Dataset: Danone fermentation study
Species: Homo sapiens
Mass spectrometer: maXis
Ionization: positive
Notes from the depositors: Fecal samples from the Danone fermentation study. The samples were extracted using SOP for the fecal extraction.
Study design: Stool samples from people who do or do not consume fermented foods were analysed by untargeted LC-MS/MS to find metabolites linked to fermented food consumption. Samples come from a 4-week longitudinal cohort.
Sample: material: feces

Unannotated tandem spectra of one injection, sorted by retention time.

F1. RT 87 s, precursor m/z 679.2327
365.1362[1.00]; 337.1045[0.50]; 366.1380[0.19]; 338.1062[0.10]; 365.0923[0.05]
339.1089[0.04]; 367.1349[0.04]; 336.0675[0.02]

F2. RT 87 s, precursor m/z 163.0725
163.0741[1.00]; 105.0339[0.37]; 148.0132[0.12]; 122.0309[0.11]; 151.0586[0.08]
77.0394[0.08]; 119.9751[0.08]; 139.0520[0.07]; 145.0853[0.07]; 106.0230[0.06]
146.0186[0.06]; 158.9953[0.05]

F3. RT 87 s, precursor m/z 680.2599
365.1368[1.00]; 337.1026[0.39]; 366.1400[0.19]; 338.1082[0.06]; 367.1440[0.05]
197.0117[0.03]; 597.6354[0.02]

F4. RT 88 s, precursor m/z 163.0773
163.0761[1.00]; 105.0344[0.31]; 123.0853[0.10]; 133.0533[0.08]; 93.0686[0.07]
120.0435[0.07]; 121.0363[0.07]; 95.0489[0.06]; 106.0374[0.06]; 117.9752[0.06]
145.0639[0.06]

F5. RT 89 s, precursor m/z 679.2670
365.1347[1.00]; 337.1047[0.44]; 366.1357[0.21]; 338.1073[0.08]; 517.8421[0.03]
337.1910[0.03]; 580.6136[0.03]; 391.0673[0.02]; 368.9082[0.02]; 649.5028[0.02]
247.0037[0.02]; 266.9869[0.02]; 420.0080[0.02]; 463.1133[0.02]

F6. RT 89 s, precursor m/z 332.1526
149.0585[1.00]; 105.0319[0.10]; 150.0620[0.10]; 330.1890[0.03]; 176.0782[0.03]
226.1160[0.03]; 147.1119[0.02]; 148.9958[0.02]; 287.1332[0.02]

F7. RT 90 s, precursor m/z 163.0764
163.0768[1.00]; 140.0413[0.21]; 105.0330[0.20]; 139.0511[0.14]; 142.0257[0.11]
84.9611[0.10]; 106.0342[0.07]; 139.9835[0.07]; 117.9789[0.05]

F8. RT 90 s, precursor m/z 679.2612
365.1346[1.00]; 337.1021[0.54]; 366.1396[0.19]; 338.1032[0.09]; 337.0701[0.05]
367.1539[0.04]; 279.1039[0.04]; 366.0949[0.03]; 417.0862[0.03]; 456.5245[0.03]
544.0264[0.03]; 488.8327[0.03]; 337.3210[0.03]; 389.0388[0.02]; 505.1292[0.02]
394.0380[0.02]; 105.0391[0.02]; 461.3316[0.02]

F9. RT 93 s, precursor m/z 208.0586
162.0549[1.00]; 208.0596[0.24]; 134.0616[0.18]; 116.0483[0.14]; 163.0596[0.08]
105.0359[0.07]; 160.0288[0.07]; 98.0637[0.06]; 196.2058[0.06]; 194.9926[0.05]
138.0554[0.05]; 123.0349[0.05]; 129.0700[0.05]; 145.0436[0.05]; 190.0561[0.05]
111.1151[0.04]; 160.9966[0.04]; 186.9637[0.04]

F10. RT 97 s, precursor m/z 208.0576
162.0551[1.00]; 190.0505[0.23]; 208.0593[0.16]; 105.0340[0.15]; 149.0455[0.14]
163.0580[0.13]; 134.0600[0.10]; 148.0378[0.10]; 159.9453[0.07]; 120.0365[0.06]
167.0255[0.06]; 95.0443[0.06]; 135.0823[0.06]; 147.0414[0.05]; 144.0483[0.04]
202.0129[0.04]; 123.1191[0.04]; 154.9420[0.04]

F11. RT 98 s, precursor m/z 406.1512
303.0879[1.00]; 304.0828[0.23]; 151.0382[0.20]; 223.0932[0.15]; 285.0675[0.09]
95.0478[0.09]; 337.1005[0.08]; 123.0470[0.08]; 344.1778[0.07]; 254.1046[0.07]
221.0459[0.07]; 273.3411[0.07]; 104.0629[0.07]; 328.9799[0.07]; 149.0585[0.06]
361.1071[0.06]; 213.0587[0.06]; 323.0919[0.06]

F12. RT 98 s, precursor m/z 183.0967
183.0999[1.00]; 165.0916[0.35]; 159.9693[0.24]; 141.9616[0.24]; 125.0609[0.19]
137.0967[0.18]; 113.9629[0.11]; 165.0592[0.11]; 74.9526[0.08]; 110.9984[0.08]
155.1172[0.08]; 155.0329[0.06]; 105.0375[0.06]; 159.9282[0.06]; 131.9716[0.05]
126.0477[0.05]; 177.9803[0.05]; 111.0208[0.05]

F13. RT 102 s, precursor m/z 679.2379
365.1353[1.00]; 366.1365[0.32]; 337.1029[0.32]; 365.0907[0.06]; 338.1082[0.03]
90.9747[0.03]; 285.0698[0.02]; 312.9683[0.02]; 425.9427[0.02]; 589.9271[0.02]
676.9526[0.02]; 408.0624[0.02]

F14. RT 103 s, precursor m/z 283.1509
283.1509[1.00]; 265.1439[0.26]; 246.0596[0.19]; 116.9973[0.16]; 208.1089[0.12]
123.0456[0.10]; 133.0982[0.10]; 272.7660[0.09]; 196.0466[0.09]; 80.9471[0.08]
183.0282[0.08]; 271.1074[0.08]; 105.0369[0.08]; 184.0814[0.08]; 239.0440[0.08]
103.1209[0.08]; 189.1248[0.08]; 191.0323[0.08]

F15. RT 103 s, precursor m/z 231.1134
158.0954[1.00]; 209.0666[0.70]; 197.1184[0.44]; 105.0368[0.41]; 218.0740[0.40]
168.0778[0.36]; 220.0481[0.32]; 172.1451[0.29]; 209.0387[0.27]; 159.0946[0.26]
229.0555[0.25]; 123.0428[0.22]; 188.0678[0.22]; 211.0431[0.22]; 215.0811[0.19]
93.0709[0.17]; 206.0288[0.17]; 222.0857[0.17]

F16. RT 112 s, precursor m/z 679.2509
365.1358[1.00]; 337.1047[0.61]; 366.1403[0.29]; 338.1085[0.10]; 366.0661[0.04]
365.0694[0.03]; 367.1375[0.03]; 339.1119[0.03]; 502.4631[0.03]; 576.1474[0.03]
604.6602[0.03]; 353.9862[0.02]; 475.0154[0.02]; 170.0571[0.02]; 299.1490[0.02]
338.0357[0.02]; 507.1833[0.02]; 613.8532[0.02]

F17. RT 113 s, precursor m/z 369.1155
369.1125[1.00]; 367.1340[0.17]; 133.0983[0.16]; 264.0914[0.12]; 192.0299[0.11]
230.0856[0.11]; 271.0807[0.11]; 261.8824[0.10]; 297.0722[0.10]; 112.1107[0.09]
121.0394[0.09]; 367.1874[0.09]; 157.0460[0.09]; 253.1030[0.08]; 115.0538[0.07]
215.0298[0.07]; 312.0943[0.07]; 331.1107[0.07]

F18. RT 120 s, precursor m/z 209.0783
209.0761[1.00]; 149.0609[0.16]; 202.9837[0.08]; 196.0954[0.07]; 105.0294[0.07]
173.0504[0.07]; 109.0959[0.05]; 185.0475[0.05]; 189.0545[0.05]; 167.0998[0.04]
173.1338[0.04]; 184.9891[0.04]; 199.0723[0.04]; 167.0279[0.04]; 116.0014[0.04]
190.9634[0.03]

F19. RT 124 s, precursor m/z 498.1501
185.0800[1.00]; 498.1526[0.44]; 153.0548[0.29]; 209.0813[0.29]; 133.0493[0.22]
317.1187[0.18]; 281.1019[0.15]; 227.0894[0.11]; 154.0611[0.11]; 186.0834[0.10]
115.0378[0.09]; 268.0692[0.08]; 347.1350[0.07]; 351.1039[0.07]; 299.1080[0.07]
167.0700[0.06]; 313.0634[0.06]; 223.0957[0.06]

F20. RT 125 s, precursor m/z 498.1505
185.0802[1.00]; 498.1469[0.29]; 227.0937[0.19]; 153.0565[0.18]; 317.1261[0.15]
281.1042[0.13]; 209.0806[0.11]; 133.0471[0.09]; 347.1326[0.09]; 154.0575[0.08]
87.0419[0.08]; 251.1246[0.08]; 300.1081[0.07]; 219.0620[0.07]; 282.0989[0.07]
311.1115[0.07]; 268.0709[0.07]; 195.0760[0.06]

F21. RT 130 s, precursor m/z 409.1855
391.2001[1.00]; 361.1261[0.50]; 278.1291[0.43]; 234.0857[0.42]; 140.0699[0.37]
327.2022[0.37]; 407.1274[0.32]; 155.9512[0.31]; 383.6754[0.31]; 182.9495[0.30]
166.1214[0.29]; 138.0460[0.26]; 175.0725[0.26]; 221.0456[0.26]; 231.0650[0.26]
337.1071[0.25]; 368.0293[0.25]; 407.2302[0.25]

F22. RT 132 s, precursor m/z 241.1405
241.1389[1.00]; 194.1143[0.06]; 87.0426[0.05]; 105.0351[0.04]; 224.1308[0.04]
172.1039[0.04]; 165.0069[0.04]; 224.0895[0.04]; 81.0330[0.04]; 123.0419[0.04]
158.9766[0.04]; 212.9236[0.04]; 237.9961[0.04]; 85.0654[0.04]; 239.1118[0.03]
121.0308[0.03]; 97.0637[0.03]; 219.1083[0.03]

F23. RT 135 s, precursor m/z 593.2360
337.1029[1.00]; 279.1180[0.27]; 281.1316[0.14]; 338.1048[0.11]; 283.1529[0.06]
339.1036[0.06]; 423.2045[0.06]; 282.1352[0.05]; 184.8851[0.05]; 339.1332[0.05]
279.0824[0.05]; 337.0105[0.05]; 439.1015[0.04]; 435.6904[0.04]; 280.1261[0.04]
333.1677[0.04]; 434.6601[0.04]; 478.2448[0.04]

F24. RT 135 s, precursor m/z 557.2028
301.0712[1.00]; 279.1184[0.90]; 280.1236[0.37]; 241.1396[0.31]; 337.0927[0.30]
281.1300[0.21]; 207.1392[0.15]; 365.1410[0.15]; 283.1459[0.13]; 393.0270[0.13]
479.0440[0.11]; 359.1631[0.10]; 424.9905[0.10]; 229.0607[0.10]; 283.1123[0.10]
291.1321[0.09]; 300.1456[0.09]; 427.2172[0.09]

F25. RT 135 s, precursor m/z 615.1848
337.1044[1.00]; 338.1075[0.22]; 301.0761[0.13]; 279.1174[0.06]; 484.0281[0.05]
283.1398[0.05]; 487.1807[0.05]; 322.8882[0.04]; 541.1538[0.04]; 149.0599[0.04]
409.1797[0.04]; 456.1468[0.04]; 520.6511[0.04]; 603.9831[0.04]; 301.0203[0.04]
427.0725[0.04]; 612.6431[0.04]; 339.0604[0.04]

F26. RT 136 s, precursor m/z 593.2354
337.1039[1.00]; 338.1062[0.22]; 279.1182[0.19]; 283.1499[0.11]; 281.1346[0.11]
251.1279[0.07]; 365.1405[0.07]; 436.1567[0.07]; 279.0902[0.07]; 282.1429[0.06]
239.0664[0.06]; 443.1576[0.05]; 540.1442[0.05]; 280.1251[0.05]; 220.1029[0.05]
530.2313[0.05]; 591.2264[0.05]; 250.1093[0.05]

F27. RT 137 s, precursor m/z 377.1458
243.0851[1.00]; 149.0604[0.29]; 172.0858[0.24]; 198.0703[0.13]; 226.0613[0.13]
301.1007[0.12]; 341.1561[0.11]; 360.1161[0.11]; 118.0665[0.10]; 181.0442[0.10]
127.1532[0.10]; 149.0394[0.10]; 188.0733[0.10]; 210.8553[0.10]; 218.0940[0.10]
207.0905[0.10]; 225.0937[0.09]; 333.1322[0.09]

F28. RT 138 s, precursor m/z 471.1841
471.1847[1.00]; 234.0864[0.13]; 469.1652[0.12]; 309.1301[0.06]; 235.0945[0.05]
440.1629[0.05]; 219.0563[0.04]; 301.0576[0.04]; 314.0979[0.04]; 277.1008[0.04]
298.9928[0.04]; 131.0943[0.04]; 468.2419[0.04]; 368.1321[0.04]; 368.6687[0.04]
137.0242[0.03]; 140.0490[0.03]; 183.0302[0.03]

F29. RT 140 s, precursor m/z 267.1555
267.1582[1.00]; 197.0168[0.14]; 249.1110[0.11]; 145.1078[0.08]; 250.1555[0.08]
105.0342[0.07]; 166.0795[0.07]; 265.1146[0.07]; 173.1070[0.07]; 219.1266[0.07]
81.0700[0.06]; 95.0488[0.06]; 183.1015[0.06]; 139.0533[0.06]; 161.0838[0.06]
233.1423[0.06]; 165.9691[0.06]; 119.0845[0.06]

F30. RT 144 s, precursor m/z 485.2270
423.2256[1.00]; 180.1018[0.60]; 424.2345[0.59]; 224.1099[0.28]; 485.2268[0.23]
295.1540[0.17]; 182.0598[0.16]; 307.1983[0.15]; 181.1107[0.14]; 160.9914[0.14]
483.2715[0.14]; 165.1608[0.13]; 182.1086[0.13]; 296.1587[0.13]; 483.1796[0.13]
245.0877[0.12]; 369.0388[0.12]; 301.0882[0.11]

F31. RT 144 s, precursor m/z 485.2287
423.2291[1.00]; 424.2301[0.34]; 180.1026[0.28]; 485.2294[0.24]; 483.1853[0.23]
122.0995[0.14]; 182.1177[0.14]; 163.0615[0.11]; 363.2062[0.11]; 239.1287[0.08]
297.1644[0.08]; 244.1324[0.08]; 271.0691[0.08]; 350.1963[0.08]; 267.1172[0.07]
294.1516[0.07]; 281.1261[0.07]; 295.1548[0.07]

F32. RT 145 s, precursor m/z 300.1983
300.1991[1.00]; 193.1418[0.56]; 193.1097[0.29]; 159.0638[0.23]; 298.1822[0.20]
195.0176[0.16]; 249.0646[0.14]; 265.0390[0.12]; 267.1152[0.12]; 279.0763[0.12]
281.1379[0.12]; 216.1217[0.12]; 251.2428[0.11]; 135.1183[0.11]; 101.8990[0.10]
177.0957[0.10]; 181.1212[0.10]; 126.0532[0.10]

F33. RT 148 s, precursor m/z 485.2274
423.2292[1.00]; 424.2264[0.39]; 485.2238[0.37]; 467.2202[0.31]; 180.1026[0.22]
468.2212[0.19]; 295.1533[0.14]; 439.2206[0.10]; 408.2041[0.09]; 182.1177[0.08]
350.1949[0.07]; 294.1541[0.07]; 363.2024[0.06]; 317.1860[0.06]; 425.2322[0.05]
215.0233[0.05]; 329.1896[0.05]; 239.1238[0.04]

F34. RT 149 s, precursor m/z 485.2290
423.2265[1.00]; 467.2173[0.45]; 485.2277[0.42]; 424.2332[0.30]; 180.1023[0.14]
295.1585[0.11]; 294.1502[0.10]; 468.2176[0.10]; 439.2242[0.09]; 296.1648[0.08]
425.2390[0.07]; 181.1105[0.07]; 363.2039[0.05]; 408.1986[0.05]; 387.1350[0.04]
317.1930[0.04]; 182.1120[0.04]; 244.1323[0.04]

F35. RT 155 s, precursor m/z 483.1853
481.2574[1.00]; 205.0855[0.12]; 207.1011[0.09]; 267.1516[0.08]; 303.1199[0.06]
320.1023[0.06]; 208.1038[0.05]; 190.0583[0.04]; 250.1512[0.04]; 321.1404[0.04]
149.0583[0.04]; 184.0723[0.04]; 275.1241[0.04]; 269.1673[0.03]; 394.2161[0.03]
423.2224[0.03]; 182.0898[0.03]; 317.1112[0.03]

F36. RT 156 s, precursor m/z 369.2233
369.2242[1.00]; 367.2065[0.23]; 367.1676[0.16]; 272.1706[0.15]; 352.2087[0.15]
361.2881[0.13]; 260.0575[0.12]; 113.0548[0.12]; 294.0660[0.12]; 228.0906[0.11]
139.0805[0.10]; 209.0938[0.10]; 230.0872[0.10]; 233.1565[0.10]; 325.0856[0.10]
110.0727[0.10]; 237.0559[0.10]; 281.1320[0.10]

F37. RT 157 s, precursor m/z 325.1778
164.0701[1.00]; 182.0793[0.93]; 126.0940[0.25]; 136.0765[0.25]; 323.1468[0.12]
197.0169[0.09]; 165.0751[0.08]; 233.2169[0.05]; 323.1783[0.05]; 285.2739[0.05]
315.1133[0.05]; 137.0488[0.04]; 183.0832[0.04]; 173.0657[0.04]; 181.0532[0.04]
250.1073[0.04]; 220.0737[0.04]; 207.0882[0.04]

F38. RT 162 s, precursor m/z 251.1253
251.1229[1.00]; 136.0698[0.13]; 139.9534[0.08]; 203.1381[0.07]; 149.0754[0.07]
191.1447[0.07]; 172.0596[0.07]; 163.1108[0.06]; 232.0980[0.06]; 121.0703[0.05]
124.0382[0.05]; 81.0733[0.05]; 226.0563[0.05]; 162.0329[0.05]; 209.0349[0.05]
135.0786[0.05]; 128.0788[0.04]; 140.1116[0.04]

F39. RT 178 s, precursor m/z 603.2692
415.1645[1.00]; 245.0693[0.43]; 263.0809[0.41]; 416.1634[0.22]; 227.0583[0.15]
264.0876[0.10]; 365.1390[0.09]; 291.1167[0.06]; 209.0508[0.05]; 337.0961[0.05]
433.1688[0.04]; 417.1623[0.04]; 246.0757[0.04]; 456.1960[0.03]; 417.1415[0.03]
417.2000[0.03]; 181.0536[0.03]; 161.0621[0.02]

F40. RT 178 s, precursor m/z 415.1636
415.1643[1.00]; 263.0790[0.67]; 245.0705[0.44]; 281.0898[0.32]; 227.0591[0.27]
228.0638[0.16]; 247.0658[0.12]; 189.0428[0.12]; 173.0608[0.10]; 413.1470[0.10]
209.0445[0.10]; 377.2077[0.10]; 253.0324[0.09]; 274.1212[0.09]; 233.0082[0.09]
234.1653[0.09]; 201.0402[0.08]; 209.1138[0.08]

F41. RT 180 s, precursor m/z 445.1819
445.1788[1.00]; 393.2018[0.12]; 261.1198[0.11]; 427.2988[0.11]; 355.1349[0.10]
443.2021[0.10]; 398.1844[0.10]; 424.9729[0.10]; 367.1469[0.09]; 161.1000[0.09]
137.0772[0.09]; 341.1595[0.09]; 121.0707[0.08]; 279.0470[0.08]; 279.1943[0.08]
355.0865[0.08]; 207.1047[0.08]; 421.1482[0.08]

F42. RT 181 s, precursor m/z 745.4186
745.4238[1.00]; 429.1504[0.17]; 430.1523[0.10]; 431.1653[0.09]; 501.2046[0.04]
177.1096[0.03]; 615.2815[0.03]; 337.1677[0.03]; 416.6547[0.02]; 149.0637[0.02]
337.0949[0.02]; 339.2093[0.02]; 232.0681[0.02]; 281.1479[0.02]; 433.1783[0.02]
378.1436[0.02]; 598.3383[0.02]; 187.1122[0.02]

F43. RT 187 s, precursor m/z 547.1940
337.1046[1.00]; 181.0497[0.20]; 338.1086[0.18]; 233.0779[0.13]; 185.0808[0.06]
339.1047[0.03]; 199.0624[0.03]; 285.0649[0.03]; 325.0936[0.02]; 182.0529[0.02]
343.0968[0.02]; 440.1253[0.02]; 234.0806[0.02]

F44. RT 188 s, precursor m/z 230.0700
230.0698[1.00]; 105.0331[0.59]; 215.0216[0.33]; 149.0593[0.18]; 197.0119[0.18]
150.0631[0.14]; 179.0007[0.11]; 106.0360[0.07]; 160.9924[0.06]; 163.0281[0.06]
181.0383[0.05]; 225.0634[0.05]; 207.0523[0.05]; 212.1006[0.03]; 217.0200[0.02]
145.0180[0.02]; 216.0245[0.02]; 198.0137[0.02]

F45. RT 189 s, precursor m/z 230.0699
230.0698[1.00]; 105.0332[0.60]; 215.0218[0.31]; 149.0583[0.22]; 197.0131[0.20]
150.0625[0.19]; 179.0009[0.14]; 106.0362[0.07]; 225.0625[0.07]; 207.0539[0.06]
163.0277[0.06]; 160.9888[0.04]; 216.0298[0.03]; 181.0352[0.03]; 212.0976[0.03]
77.0376[0.02]; 151.0649[0.02]; 145.0168[0.02]

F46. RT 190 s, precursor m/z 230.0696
230.0702[1.00]; 105.0330[0.55]; 215.0223[0.40]; 197.0123[0.34]; 150.0603[0.25]
149.0594[0.19]; 181.0371[0.09]; 207.0527[0.09]; 179.0022[0.08]; 106.0378[0.08]
212.0952[0.06]; 225.0590[0.06]; 160.9910[0.04]; 211.1364[0.03]; 208.0599[0.02]
163.0290[0.02]; 216.0240[0.02]; 77.0331[0.02]

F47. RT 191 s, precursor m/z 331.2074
149.0588[1.00]; 331.2082[0.77]; 105.0320[0.12]; 150.0608[0.07]; 329.1898[0.06]
255.1598[0.05]; 230.0737[0.04]; 231.0753[0.04]; 277.1328[0.04]; 233.0839[0.03]
267.0607[0.03]; 137.0985[0.03]; 329.1486[0.03]; 180.1155[0.03]; 207.0181[0.03]
215.0339[0.03]; 110.0686[0.02]; 218.0820[0.02]

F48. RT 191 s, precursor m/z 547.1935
337.1039[1.00]; 338.1091[0.22]; 233.0781[0.18]; 181.0486[0.04]; 339.1115[0.04]
234.0771[0.03]

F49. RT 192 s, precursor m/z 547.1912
337.1042[1.00]; 338.1069[0.24]; 233.0779[0.13]; 339.1081[0.03]; 234.0854[0.02]

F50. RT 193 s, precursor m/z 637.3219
637.3250[1.00]; 344.1716[0.89]; 343.1645[0.64]; 345.1748[0.31]; 469.2563[0.22]
325.1973[0.12]; 323.1431[0.10]; 396.2392[0.10]; 211.1221[0.09]; 300.0659[0.09]
320.1618[0.08]; 293.1689[0.08]; 635.3133[0.08]; 271.1407[0.07]; 305.1469[0.07]
617.1736[0.07]; 337.1049[0.07]; 269.1264[0.06]

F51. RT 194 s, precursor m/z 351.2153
351.2122[1.00]; 235.1018[0.07]; 349.1587[0.07]; 237.0897[0.06]; 269.1026[0.06]
293.1419[0.05]; 224.1309[0.05]; 333.1955[0.05]; 349.1998[0.05]; 348.8263[0.04]
94.0759[0.03]; 135.0851[0.03]; 177.1386[0.03]; 210.0378[0.03]; 116.0708[0.03]
295.6940[0.03]; 121.0657[0.03]; 340.0795[0.03]

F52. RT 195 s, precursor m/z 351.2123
351.2145[1.00]; 235.0901[0.19]; 333.1714[0.13]; 349.1623[0.08]; 333.2083[0.07]
335.2151[0.06]; 149.0617[0.06]; 273.0680[0.06]; 238.1398[0.05]; 240.0652[0.05]
318.1613[0.05]; 293.1384[0.05]; 349.1015[0.05]; 290.0486[0.05]; 324.0585[0.05]
165.0531[0.04]; 237.2955[0.04]; 247.9635[0.04]

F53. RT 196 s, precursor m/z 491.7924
89.0599[1.00]; 483.7862[0.80]; 177.1125[0.69]; 188.1074[0.62]; 483.2778[0.52]
489.2397[0.52]; 135.0951[0.38]; 144.0751[0.38]; 279.1238[0.33]; 243.1524[0.33]
351.1244[0.32]; 149.0592[0.30]; 472.2800[0.30]; 222.1449[0.28]; 251.1548[0.28]
283.1727[0.28]; 287.1213[0.28]; 227.1130[0.28]

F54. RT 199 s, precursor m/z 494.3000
474.3590[1.00]; 475.3579[0.24]; 221.1378[0.11]; 89.0609[0.09]; 233.0786[0.08]
166.0907[0.06]; 133.0839[0.05]; 474.2464[0.05]; 168.1096[0.05]; 102.0717[0.05]
165.9942[0.05]; 199.1233[0.05]; 282.0733[0.04]; 124.0788[0.04]; 311.1860[0.04]
300.2420[0.04]; 281.1329[0.04]; 109.0645[0.04]

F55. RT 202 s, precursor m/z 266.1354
266.1382[1.00]; 215.0227[0.11]; 192.0701[0.08]; 97.0629[0.08]; 207.1658[0.08]
216.0730[0.07]; 256.9466[0.07]; 152.0419[0.06]; 123.0130[0.06]; 163.0681[0.06]
207.1014[0.06]; 105.0413[0.05]; 254.0860[0.05]; 177.0373[0.05]; 189.0169[0.05]
196.0960[0.05]; 179.0026[0.05]; 186.1335[0.05]

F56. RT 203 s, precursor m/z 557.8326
557.8293[1.00]; 549.3169[0.92]; 89.0624[0.76]; 133.0840[0.74]; 277.0951[0.58]
276.1619[0.52]; 549.8157[0.52]; 210.1136[0.51]; 254.1432[0.44]; 550.8220[0.38]
166.0918[0.38]; 293.0510[0.34]; 351.1530[0.34]; 221.1455[0.33]; 377.1391[0.32]
162.8967[0.31]; 556.1949[0.31]; 335.1557[0.30]

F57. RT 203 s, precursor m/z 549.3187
337.1038[1.00]; 338.1101[0.23]; 89.0595[0.14]; 233.0752[0.11]; 177.1084[0.09]
133.0871[0.08]; 117.0915[0.04]; 188.1023[0.04]; 166.0900[0.04]; 144.0755[0.03]
232.1348[0.03]; 210.1108[0.03]; 234.0870[0.03]; 243.1565[0.03]; 221.1341[0.03]
339.1030[0.03]; 267.1707[0.03]; 547.2625[0.03]

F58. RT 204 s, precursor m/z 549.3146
337.1040[1.00]; 338.1076[0.18]; 233.0766[0.16]; 133.0852[0.05]; 337.0557[0.04]
549.3102[0.04]; 233.1151[0.04]; 220.1723[0.03]; 265.1681[0.03]; 342.1969[0.03]
539.2817[0.03]; 377.1457[0.02]; 89.0614[0.02]; 235.0843[0.02]; 210.1100[0.02]
465.0018[0.02]; 165.0934[0.02]; 234.0837[0.02]

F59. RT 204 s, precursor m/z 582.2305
337.1029[1.00]; 133.0844[0.93]; 571.8438[0.74]; 267.1570[0.69]; 579.3182[0.66]
268.0821[0.48]; 177.1137[0.41]; 582.2352[0.38]; 362.1509[0.33]; 580.3530[0.32]
124.0423[0.31]; 579.8616[0.31]; 210.1212[0.29]; 265.1419[0.29]; 201.0843[0.25]
478.2245[0.25]; 209.0892[0.25]; 579.8149[0.24]

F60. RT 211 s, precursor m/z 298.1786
126.0903[1.00]; 298.1777[0.83]; 83.0834[0.29]; 212.1307[0.19]; 107.0518[0.18]
133.0618[0.16]; 124.0772[0.10]; 286.1634[0.10]; 178.0881[0.10]; 207.1022[0.09]
84.0903[0.09]; 225.1413[0.09]; 269.1204[0.09]; 296.1857[0.09]; 225.0880[0.08]
166.0850[0.08]; 195.1022[0.07]; 201.0447[0.07]
